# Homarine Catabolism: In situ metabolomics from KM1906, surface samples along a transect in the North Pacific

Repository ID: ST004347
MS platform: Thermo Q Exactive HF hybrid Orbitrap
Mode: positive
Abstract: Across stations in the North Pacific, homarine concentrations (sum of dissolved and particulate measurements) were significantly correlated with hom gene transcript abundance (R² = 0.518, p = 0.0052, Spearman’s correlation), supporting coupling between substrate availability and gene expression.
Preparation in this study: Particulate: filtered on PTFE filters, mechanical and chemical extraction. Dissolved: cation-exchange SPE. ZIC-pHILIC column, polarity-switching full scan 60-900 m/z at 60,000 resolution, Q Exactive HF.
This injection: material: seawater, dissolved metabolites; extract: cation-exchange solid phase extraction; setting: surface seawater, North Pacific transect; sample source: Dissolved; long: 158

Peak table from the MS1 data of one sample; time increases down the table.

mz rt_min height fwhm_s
442.859 14.62 2.1e4 15
295.972 14.62 2.1e4 12
223.945 14.62 2.0e4 6
205.947 14.62 2.0e4 10
540.826 14.62 2.0e4 7
306.851 14.62 1.9e4 7
493.899 14.62 1.6e4 10
258.967 14.62 1.6e4 5
281.983 14.62 1.6e4 8
420.877 14.63 5.3e4 11
180.894 14.63 3.1e4 10
338.885 14.63 2.2e4 23
520.837 14.63 1.9e4 12
238.888 14.63 1.7e4 7
498.854 14.65 5.4e4 12
300.928 14.65 4.0e4 22
576.832 14.65 2.0e4 7
166.050 14.65 2.0e4 123
195.121 14.65 1.9e4 30
198.896 14.65 1.6e4 5
270.885 14.67 2.3e4 7
109.065 14.70 1.8e4 131
379.902 14.70 1.5e4 28
261.143 14.73 1.7e4 23
313.996 14.74 3.9e4 91
130.061 14.78 1.7e4 80
462.146 14.79 1.7e4 58
153.127 14.84 1.7e4 21
356.279 14.85 1.6e4 28
470.938 14.85 1.5e4 16
457.879 14.87 3.0e4 40
124.040 14.87 2.1e4 24
266.915 14.87 1.6e4 20
383.876 14.87 1.5e4 18
416.861 14.88 1.7e4 24
218.984 14.88 1.6e4 13
294.951 14.90 5.1e4 107
150.128 14.90 4.5e4 9
274.893 14.90 1.8e4 21
85.051 14.92 8.7e4 14
